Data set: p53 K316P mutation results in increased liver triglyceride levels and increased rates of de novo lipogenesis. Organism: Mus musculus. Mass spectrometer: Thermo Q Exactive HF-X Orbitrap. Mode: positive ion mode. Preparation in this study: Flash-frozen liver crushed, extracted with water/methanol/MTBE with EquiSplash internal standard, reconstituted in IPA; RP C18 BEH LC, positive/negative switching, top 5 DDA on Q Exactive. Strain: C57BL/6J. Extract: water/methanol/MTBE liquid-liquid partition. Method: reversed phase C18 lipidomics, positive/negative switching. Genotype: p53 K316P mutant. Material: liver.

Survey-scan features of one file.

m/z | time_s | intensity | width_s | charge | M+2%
683.5985 | 715 | 4.6e6 | 7 | - | -
1429.2395 | 715 | 4.6e6 | 8 | - | -
796.5813 | 715 | 4.6e6 | 5 | 1 | -
558.5618 | 715 | 3.1e6 | 5 | - | -
355.2844 | 715 | 2.8e6 | 15 | - | -
572.5772 | 715 | 1.6e6 | 18 | - | -
848.6383 | 716 | 1.7e7 | 4 | 1 | -
668.5952 | 716 | 1.4e7 | 5 | 1 | -
616.5648 | 716 | 1.0e7 | 5 | - | -
612.6087 | 716 | 9.2e6 | 5 | 1 | -
584.5770 | 716 | 8.3e6 | 7 | 1 | -
659.5970 | 716 | 5.7e6 | 13 | 1 | -
669.5435 | 716 | 4.9e6 | 5 | 1 | -
812.6914 | 716 | 4.9e6 | 4 | - | -
797.6270 | 716 | 4.3e6 | 8 | 1 | -
748.5861 | 716 | 3.8e6 | 7 | - | -
658.5535 | 716 | 3.8e6 | 4 | - | -
607.5650 | 716 | 3.4e6 | 7 | - | -
467.3735 | 716 | 3.1e6 | 11 | - | -
740.6417 | 716 | 3.1e6 | 8 | 1 | -
549.4884 | 716 | 3.0e6 | 13 | - | -
858.6384 | 716 | 2.7e6 | 5 | - | -
836.6148 | 716 | 2.1e6 | 18 | 1 | -
1452.2547 | 716 | 1.9e6 | 5 | - | -
836.5469 | 716 | 1.8e6 | 27 | 1 | -
524.4758 | 716 | 1.4e6 | 7 | - | -
684.5679 | 716 | 1.2e6 | 8 | - | -
324.3263 | 716 | 9.3e5 | 27 | - | -
1097.7969 | 716 | 8.8e5 | 11 | - | -
1036.7732 | 716 | 8.5e5 | 9 | - | -
654.6396 | 717 | 5.1e6 | 5 | - | -
493.3893 | 717 | 4.7e6 | 9 | 1 | -
655.5689 | 717 | 3.9e6 | 15 | 1 | -
631.5281 | 717 | 3.8e6 | 5 | 1 | -
591.5351 | 717 | 3.7e6 | 7 | 1 | -
617.5128 | 717 | 3.5e6 | 11 | - | -
732.6147 | 717 | 3.1e6 | 7 | - | -
804.5526 | 717 | 2.4e6 | 26 | - | -
701.5114 | 717 | 2.2e6 | 7 | - | -
633.5085 | 717 | 2.2e6 | 11 | - | -
659.5248 | 717 | 1.9e6 | 8 | - | -
657.5435 | 717 | 1.7e6 | 8 | - | -
781.5585 | 717 | 1.6e6 | 26 | - | -
790.5369 | 717 | 1.6e6 | 24 | - | -
296.2952 | 717 | 1.4e6 | 57 | - | -
644.5318 | 717 | 1.4e6 | 11 | - | -
896.7716 | 717 | 1.4e6 | 26 | 1 | -
740.5233 | 717 | 1.3e6 | 27 | - | -
830.5673 | 717 | 1.1e6 | 26 | - | -
283.2827 | 717 | 1.1e6 | 9 | - | -
909.7153 | 717 | 1.0e6 | 8 | - | -
959.7322 | 717 | 1.0e6 | 5 | - | -
763.6001 | 717 | 9.4e5 | 8 | - | -
680.5830 | 719 | 1.8e7 | 7 | 1 | 12
706.5988 | 719 | 1.2e7 | 7 | 1 | -
945.8105 | 719 | 7.8e6 | 5 | 1 | -
685.5401 | 719 | 6.2e6 | 7 | 1 | -
1616.3264 | 719 | 6.0e6 | 5 | 1 | 60
654.5678 | 719 | 5.1e6 | 11 | - | -
407.3160 | 719 | 5.0e6 | 7 | - | -
383.3161 | 719 | 4.9e6 | 8 | 1 | -
711.5556 | 719 | 4.2e6 | 7 | 1 | -
409.3319 | 719 | 2.7e6 | 8 | - | -
1426.2401 | 719 | 2.0e6 | 7 | 1 | -
902.8175 | 719 | 1.8e6 | 26 | 1 | -
873.7758 | 719 | 1.7e6 | 27 | - | -
727.5280 | 719 | 1.5e6 | 5 | - | -
851.7133 | 719 | 1.5e6 | 9 | - | -
907.7037 | 719 | 1.4e6 | 7 | - | -
657.5801 | 719 | 1.4e6 | 5 | - | -
899.7915 | 719 | 1.3e6 | 26 | - | -
854.6520 | 719 | 1.2e6 | 8 | - | -
928.7605 | 719 | 1.0e6 | 16 | - | -
566.5708 | 719 | 1.0e6 | 23 | - | -
306.2791 | 719 | 9.1e5 | 5 | - | -
607.3919 | 719 | 8.5e5 | 22 | - | -
339.3455 | 719 | 8.2e5 | 8 | - | -
622.6141 | 720 | 1.5e7 | 7 | 1 | -
578.6606 | 720 | 1.3e7 | 5 | 1 | -
838.6821 | 720 | 9.8e6 | 9 | 1 | -
880.6774 | 720 | 7.9e6 | 5 | 1 | 25
830.6637 | 720 | 7.1e6 | 9 | 1 | -
580.6402 | 720 | 5.8e6 | 5 | 1 | -
574.5928 | 720 | 4.8e6 | 5 | 1 | -
1607.3294 | 720 | 3.7e6 | 4 | 1 | -
340.3579 | 720 | 2.0e6 | 8 | - | -
343.2958 | 720 | 1.7e6 | 46 | - | -
778.6088 | 720 | 1.6e6 | 5 | - | -
865.6913 | 720 | 1.4e6 | 26 | - | -
1186.8484 | 720 | 1.3e6 | 20 | - | -
284.3315 | 720 | 1.1e6 | 57 | - | -
371.3273 | 720 | 1.1e6 | 41 | - | -
587.4684 | 720 | 1.0e6 | 8 | - | -
467.4098 | 720 | 6.4e5 | 5 | - | -
878.6981 | 721 | 8.9e6 | 7 | 1 | -
804.6479 | 721 | 7.4e6 | 7 | 1 | -
789.6199 | 721 | 4.3e6 | 19 | - | -
695.5599 | 721 | 3.2e6 | 5 | - | -
859.7282 | 721 | 3.0e6 | 7 | 1 | -
911.7333 | 721 | 2.1e6 | 7 | - | -
690.6029 | 721 | 1.5e6 | 9 | - | -
800.6583 | 721 | 1.2e6 | 7 | - | -
901.8047 | 721 | 1.2e6 | 26 | - | -
389.3054 | 721 | 1.2e6 | 11 | - | -
902.7410 | 721 | 1.0e6 | 8 | - | -
942.7252 | 721 | 8.6e5 | 9 | - | -
666.6406 | 723 | 7.8e6 | 9 | 1 | -
705.5016 | 723 | 4.0e6 | 16 | 1 | -
756.6133 | 723 | 3.5e6 | 4 | - | -
877.7290 | 723 | 2.6e6 | 24 | - | -
213.1640 | 723 | 2.3e6 | 9 | - | -
1442.4038 | 723 | 2.0e6 | 5 | - | -
591.4968 | 723 | 1.4e6 | 8 | - | -
641.5134 | 723 | 1.3e6 | 23 | - | -
796.6223 | 723 | 1.3e6 | 7 | - | -
811.6670 | 724 | 2.5e7 | 5 | 1 | -
855.6946 | 724 | 1.8e7 | 5 | - | -
648.6296 | 724 | 9.5e6 | 7 | 1 | -
849.6843 | 724 | 7.3e6 | 7 | - | -
688.6222 | 724 | 5.4e6 | 8 | 1 | -
1444.4058 | 724 | 2.8e6 | 7 | - | -
578.5885 | 724 | 2.3e6 | 9 | - | -
618.5814 | 724 | 2.0e6 | 4 | - | -
533.4205 | 724 | 8.4e5 | 8 | - | -
358.3685 | 724 | 7.9e5 | 22 | - | -
656.5963 | 725 | 2.2e7 | 12 | 1 | 10
765.5227 | 725 | 1.8e7 | 7 | 1 | 24
310.3107 | 725 | 1.6e7 | 7 | 1 | -
852.6842 | 725 | 1.4e7 | 5 | 1 | 29
918.6939 | 725 | 1.1e7 | 7 | 1 | 22
615.5806 | 725 | 1.1e7 | 5 | - | -
694.7199 | 725 | 7.0e6 | 5 | 1 | -
634.6135 | 725 | 6.5e6 | 11 | 1 | -
680.7039 | 725 | 6.1e6 | 5 | - | -
831.6993 | 725 | 5.5e6 | 8 | 1 | -
709.5551 | 725 | 5.0e6 | 5 | 1 | -
309.3266 | 725 | 5.0e6 | 5 | - | -
598.5927 | 725 | 4.8e6 | 9 | 1 | -
645.4903 | 725 | 4.5e6 | 5 | 1 | -
596.5975 | 725 | 3.7e6 | 7 | 1 | -
771.6039 | 725 | 3.5e6 | 7 | - | -
772.6187 | 725 | 3.4e6 | 9 | - | -
1199.8141 | 725 | 3.2e6 | 5 | - | -
535.3786 | 725 | 3.0e6 | 7 | - | -
509.3634 | 725 | 2.4e6 | 5 | - | -
1148.8297 | 725 | 2.4e6 | 5 | - | -
603.4418 | 725 | 2.4e6 | 5 | 1 | -
467.3165 | 725 | 2.1e6 | 5 | - | -
591.4430 | 725 | 2.0e6 | 5 | - | -
1107.7348 | 725 | 1.7e6 | 5 | - | -
441.3004 | 725 | 1.6e6 | 7 | - | -
399.2534 | 725 | 1.6e6 | 5 | - | -
834.5279 | 725 | 9.7e5 | 18 | - | -
792.6060 | 725 | 8.4e5 | 12 | - | -
904.8299 | 725 | 6.7e5 | 18 | - | -
1127.0705 | 725 | 6.6e5 | 14 | - | -
776.6528 | 727 | 1.6e7 | 7 | 1 | 14
640.6249 | 727 | 7.1e6 | 11 | 1 | -
807.6935 | 727 | 5.4e6 | 8 | 1 | -
1614.3626 | 727 | 4.7e6 | 8 | - | -
857.6808 | 727 | 4.7e6 | 8 | - | -
1588.3574 | 727 | 4.1e6 | 8 | 1 | -
834.6390 | 727 | 3.2e6 | 5 | - | -
577.4261 | 727 | 3.1e6 | 5 | 1 | -
678.6393 | 727 | 2.4e6 | 9 | 1 | -
901.6135 | 727 | 2.2e6 | 5 | - | -
1610.3349 | 727 | 1.7e6 | 9 | - | -
523.3793 | 727 | 1.6e6 | 5 | - | -
828.5531 | 727 | 1.3e6 | 24 | - | -
1624.3457 | 728 | 2.5e7 | 5 | 1 | -
783.6744 | 728 | 1.8e7 | 7 | - | -
640.5990 | 728 | 4.2e6 | 5 | - | -
891.6539 | 728 | 4.0e6 | 8 | 1 | -
833.5890 | 728 | 2.1e6 | 26 | - | -
900.6012 | 728 | 1.9e6 | 7 | - | -
906.2585 | 728 | 1.8e6 | 5 | - | -
815.6351 | 728 | 1.2e6 | 9 | - | -
522.5981 | 728 | 1.2e6 | 27 | - | -
361.2741 | 728 | 8.0e5 | 9 | - | -
226.2167 | 728 | 7.5e5 | 20 | - | -
992.7454 | 728 | 7.1e5 | 14 | - | -
250.2531 | 729 | 6.0e6 | 8 | 1 | -
790.6266 | 729 | 1.8e6 | 8 | - | -
881.6280 | 729 | 1.7e6 | 8 | 1 | -
908.6407 | 729 | 1.6e6 | 8 | - | -
267.2110 | 729 | 1.4e6 | 5 | - | -
805.5560 | 729 | 1.2e6 | 26 | - | -
415.2121 | 729 | 8.0e5 | 22 | - | -
608.5985 | 731 | 6.4e6 | 7 | 1 | -
572.5768 | 731 | 5.5e6 | 5 | - | -
808.6229 | 731 | 4.4e6 | 7 | - | -
662.6063 | 731 | 4.0e6 | 7 | 1 | -
624.6298 | 731 | 3.2e6 | 7 | - | -
694.5975 | 731 | 2.5e6 | 5 | 1 | -
720.6154 | 731 | 1.8e6 | 7 | - | -
772.6599 | 731 | 1.5e6 | 8 | - | -
806.6914 | 731 | 1.4e6 | 9 | - | -
423.3622 | 731 | 1.2e6 | 5 | - | -
884.7353 | 731 | 1.1e6 | 23 | - | -
607.6214 | 731 | 1.1e6 | 8 | - | -
